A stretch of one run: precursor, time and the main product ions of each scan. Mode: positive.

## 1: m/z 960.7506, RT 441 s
261.2217 (39) 277.2163 (49) 293.2113 (55) 337.2740 (34) 489.3568 (69) 491.3734 (154) 505.3508 (59) 529.3881 (38)
531.4036 (40) 597.4869 (96) 611.4659 (66) 613.4818 (114) 615.4991 (69) 627.4614 (70) 631.4918 (79) 643.4549 (47)
769.5960 (47) 791.6187 (72) 809.6285 (38) 873.6967 (62) 875.7116 (147) 891.7078 (229) 907.7026 (53) 909.7155 (54)
924.7241 (51) 925.7131 (47) 942.7358 (49) 960.7487 (999)

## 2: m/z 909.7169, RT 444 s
184.0728 (23) 277.2155 (36) 599.5059 (25) 615.4977 (112) 627.4614 (117) 629.4726 (35) 631.4933 (24) 785.6027 (17)
795.6176 (25) 809.6291 (19) 873.6895 (13) 891.7047 (297) 909.7144 (999)

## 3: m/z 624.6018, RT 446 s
59.0643 (201) 237.2211 (40) 263.2367 (105) 264.2687 (285) 325.2377 (327) 326.2774 (55) 327.2528 (795) 337.2734 (42)
338.2779 (73) 339.2796 (72) 353.2689 (973) 379.2842 (924) 381.2997 (526) 407.3173 (102) 435.3481 (157) 463.3786 (149)
491.4089 (166) 519.4396 (181) 547.4703 (999) 589.5075 (329) 606.5554 (56) 607.5087 (119) 624.5946 (477)

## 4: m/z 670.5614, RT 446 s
204.0863 (64) 257.2460 (23) 285.2444 (23) 311.2588 (25) 313.2732 (105) 353.2602 (20) 353.2808 (40) 355.0726 (20)
370.2679 (28) 381.3001 (63) 396.2791 (21) 397.2946 (257) 397.3357 (21) 399.3050 (28) 399.3191 (21) 407.3134 (29)
425.3270 (233) 523.4697 (479) 549.4385 (34) 549.4894 (388) 550.4814 (50) 551.4927 (233) 588.5283 (52) 630.6250 (36)
631.6013 (27) 632.6165 (135) 650.6486 (37) 670.5555 (999)

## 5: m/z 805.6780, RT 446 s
184.0736 (244) 185.0762 (21) 390.2778 (14) 391.2820 (14) 414.3124 (21) 415.3188 (34) 416.3231 (43) 495.4203 (17)
506.3552 (12) 506.3932 (11) 507.3719 (14) 508.3730 (19) 514.3601 (15) 548.3795 (12) 548.4691 (14) 560.4010 (25)
575.5032 (16) 576.5092 (34) 601.5243 (23) 606.5536 (33) 620.5671 (25) 664.5750 (32) 770.5842 (11) 770.6086 (24)
787.6268 (18) 788.6354 (24) 788.6559 (15) 805.6713 (999)

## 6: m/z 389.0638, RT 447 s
116.9692 (355) 134.9798 (49) 195.0370 (999) 371.0540 (199) 389.0655 (50)

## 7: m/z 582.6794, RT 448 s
59.0657 (107) 245.1929 (65) 264.2647 (301) 285.2412 (600) 311.2599 (123) 337.2737 (393) 337.2910 (64) 339.2828 (77)
547.4684 (999) 547.5005 (65)

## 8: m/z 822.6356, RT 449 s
184.0741 (127) 681.5804 (470) 763.5770 (24) 822.6313 (999)

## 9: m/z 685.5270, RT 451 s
109.1030 (68) 293.2282 (77) 295.2443 (113) 311.2370 (125) 312.2413 (214) 313.2788 (100) 314.2568 (123) 337.2760 (478)
338.2809 (496) 339.2894 (999) 340.2959 (768) 355.2701 (109) 373.2595 (58) 385.2729 (185) 386.2755 (253) 411.3062 (66)
412.2789 (109) 412.3162 (84) 429.3000 (357) 440.3125 (88) 523.4831 (55) 524.4752 (187) 524.5132 (68) 649.5160 (61)
650.5217 (615) 667.4916 (115) 667.5401 (115) 668.5309 (863)

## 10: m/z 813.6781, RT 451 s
184.0739 (234) 185.0773 (18) 467.4126 (10) 468.4125 (12) 531.3617 (9) 533.4193 (10) 557.3849 (17) 578.5240 (13)
613.4785 (16) 628.5406 (124) 795.6251 (40) 813.6714 (999)

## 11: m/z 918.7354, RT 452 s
277.2159 (15) 467.3738 (20) 507.4095 (20) 527.3732 (16) 545.3898 (20) 573.4828 (17) 589.4814 (42) 591.4965 (32)
605.4752 (28) 606.4822 (15) 607.4816 (13) 627.4639 (29) 644.4651 (18) 645.4710 (45) 660.5200 (13) 760.6085 (59)
783.6155 (28) 784.6458 (22) 800.6386 (96) 814.6594 (17) 865.6876 (35) 867.7018 (26) 882.7131 (38) 883.6963 (133)
884.7350 (41) 900.7280 (219) 901.7075 (69) 918.7374 (999)

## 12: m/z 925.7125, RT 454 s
277.2164 (40) 293.2115 (31) 615.4966 (125) 631.4910 (108) 643.4534 (186) 837.6167 (51) 907.7010 (463) 925.7099 (999)

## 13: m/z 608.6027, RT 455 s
264.2653 (61) 311.2581 (73) 313.2763 (66) 327.0751 (44) 328.0850 (60) 337.2723 (103) 383.1386 (91) 384.1428 (183)
439.2006 (216) 440.2052 (393) 495.2654 (265) 496.2661 (999) 551.3252 (134) 552.3309 (764) 573.4809 (110) 573.5104 (74)
575.5049 (92) 590.5796 (87)

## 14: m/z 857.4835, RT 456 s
116.9684 (71) 195.0358 (902) 857.4807 (999)

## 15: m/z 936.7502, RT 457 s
261.2213 (48) 277.2156 (60) 313.2733 (48) 467.3728 (227) 489.3565 (74) 505.3508 (93) 507.4026 (48) 529.3871 (48)
545.3815 (44) 573.4865 (139) 589.4820 (148) 595.4718 (32) 611.4644 (96) 627.4587 (35) 727.5850 (46) 743.5782 (28)
753.6028 (29) 760.6078 (37) 767.6171 (98) 783.6137 (33) 785.6286 (37) 849.6943 (70) 851.7098 (189) 867.7053 (243)
883.7003 (35) 900.7268 (61) 918.7350 (48) 936.7471 (999)

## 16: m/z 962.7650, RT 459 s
261.2215 (40) 277.2169 (51) 339.2899 (40) 489.3560 (58) 493.3881 (190) 505.3510 (61) 529.3887 (50) 533.4197 (47)
545.3809 (53) 595.4708 (32) 599.5022 (122) 611.4662 (67) 615.4969 (145) 627.4593 (43) 753.6016 (33) 769.5964 (33)
771.6138 (33) 786.6216 (38) 793.6336 (102) 809.6271 (31) 811.6419 (34) 875.7113 (66) 877.7258 (192) 893.7206 (220)
909.7161 (34) 926.7469 (60) 944.7535 (41) 962.7629 (999)

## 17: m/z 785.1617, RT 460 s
149.1304 (40) 184.0728 (235) 247.2372 (78) 265.2523 (161) 294.3123 (232) 294.3367 (57) 339.2930 (999) 341.3058 (61)
367.3174 (221) 392.2821 (196) 392.2953 (245) 485.3904 (109) 493.3587 (73) 642.6126 (167) 643.5995 (943)

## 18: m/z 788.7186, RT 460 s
125.0007 (44) 184.0742 (999) 185.0767 (247) 770.6600 (79) 786.1770 (53)

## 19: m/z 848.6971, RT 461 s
184.0737 (59) 277.2187 (16) 421.3619 (18) 489.3574 (27) 519.4412 (113) 531.3940 (19) 531.4128 (20) 533.4245 (52)
549.4115 (26) 575.5016 (14) 577.5132 (23) 601.5170 (23) 601.5395 (12) 603.5351 (38) 612.6085 (13) 613.4805 (105)
652.6027 (104) 689.5346 (91) 707.5956 (61) 776.5911 (85) 790.6317 (106) 795.6517 (20) 813.6573 (139) 813.6968 (15)
830.6823 (82) 831.6199 (14) 835.6650 (19) 848.6863 (999)

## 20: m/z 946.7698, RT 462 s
261.2213 (22) 489.3579 (32) 493.3882 (65) 529.3903 (53) 595.4700 (23) 599.5018 (71) 601.5188 (30) 611.4659 (39)
615.4963 (69) 616.5042 (22) 617.5139 (71) 627.4616 (29) 629.4777 (63) 631.4913 (35) 633.5039 (22) 647.4818 (28)
753.6028 (52) 771.6118 (30) 779.6213 (36) 793.6356 (133) 811.6443 (74) 875.7109 (63) 877.7274 (185) 893.7173 (253)
911.7297 (183) 928.7457 (78) 929.7255 (21) 946.7621 (999)

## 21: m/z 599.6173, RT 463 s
299.2587 (190) 300.2611 (202) 313.2718 (71) 314.2770 (78) 325.2759 (61) 326.2766 (77) 339.2895 (161) 340.2933 (223)
564.5054 (999) 582.5178 (64)

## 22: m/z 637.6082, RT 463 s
337.2744 (287) 338.2778 (321) 339.2903 (318) 340.2937 (346) 601.5178 (40) 602.5217 (999) 620.5317 (215)

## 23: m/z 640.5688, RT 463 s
264.2434 (80) 266.2520 (68) 337.2701 (185) 338.2786 (239) 339.2890 (336) 340.2928 (390) 341.2643 (54) 341.2955 (195)
342.2719 (55) 342.2973 (140) 343.2713 (59) 343.3050 (76) 380.2870 (66) 381.2917 (111) 409.3251 (54) 563.4889 (49)
563.5045 (47) 602.5232 (443) 603.5264 (135) 604.5233 (116) 605.5309 (999) 623.5436 (137) 623.5695 (59) 640.5596 (924)

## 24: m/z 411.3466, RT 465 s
57.0739 (35) 71.0890 (46) 81.0730 (40) 95.0895 (36) 109.1018 (33) 123.1183 (34) 155.1448 (37) 217.0184 (637)
239.2357 (53) 367.2827 (86) 411.3460 (999)

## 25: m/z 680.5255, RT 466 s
342.1674 (13) 378.2971 (14) 381.2894 (23) 382.2964 (49) 382.3134 (14) 383.3015 (14) 412.2477 (57) 495.2676 (100)
551.3285 (105) 607.3958 (127) 608.4619 (17) 662.5414 (24) 663.4531 (213) 663.4855 (39) 663.5195 (12) 680.5239 (999)

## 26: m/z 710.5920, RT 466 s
109.1059 (15) 127.0731 (26) 263.2421 (23) 265.2536 (32) 313.2733 (33) 337.2729 (21) 395.3101 (65) 411.3090 (174)
413.3324 (17) 437.3231 (346) 439.3401 (194) 465.3525 (96) 465.3668 (18) 465.3774 (31) 523.4768 (58) 549.4844 (200)
563.5015 (44) 563.5223 (20) 575.4926 (67) 575.5054 (136) 577.5176 (326) 577.5437 (17) 589.5184 (41) 599.5143 (55)
681.5228 (78) 693.5634 (60) 693.5838 (70) 710.5886 (999)

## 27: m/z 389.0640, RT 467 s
116.9690 (328) 134.9796 (44) 195.0363 (999) 371.0539 (157) 389.0645 (48)

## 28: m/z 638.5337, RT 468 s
263.2384 (40) 337.2759 (62) 338.2770 (84) 339.2870 (116) 340.2933 (87) 341.2693 (353) 379.2849 (297) 393.3047 (45)
407.3157 (92) 533.4588 (121) 561.4894 (194) 602.5190 (33) 603.5266 (757) 621.5336 (127) 638.5400 (999)

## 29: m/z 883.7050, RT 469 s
184.0775 (8) 277.2167 (51) 291.2000 (8) 313.2746 (8) 351.2537 (11) 575.5034 (18) 589.4822 (185) 601.5190 (8)
603.4598 (15) 609.4470 (11) 627.4612 (174) 759.5787 (12) 783.6304 (7) 795.6083 (8) 823.6151 (27) 865.6908 (57)
880.8854 (14) 883.6994 (999)

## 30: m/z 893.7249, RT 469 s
179.1443 (8) 261.2221 (15) 277.2166 (34) 339.2899 (10) 351.2523 (12) 437.3376 (7) 593.4576 (9) 599.5039 (83)
611.4653 (161) 613.4780 (28) 615.4963 (132) 617.5143 (7) 629.4694 (8) 767.6334 (7) 779.6213 (21) 835.6631 (11)
858.6761 (7) 875.7090 (67) 876.6946 (8) 890.8628 (8) 893.7193 (999)

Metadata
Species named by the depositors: Homo sapiens/Rattus norvegicus
Method: QTOF positive mode
Data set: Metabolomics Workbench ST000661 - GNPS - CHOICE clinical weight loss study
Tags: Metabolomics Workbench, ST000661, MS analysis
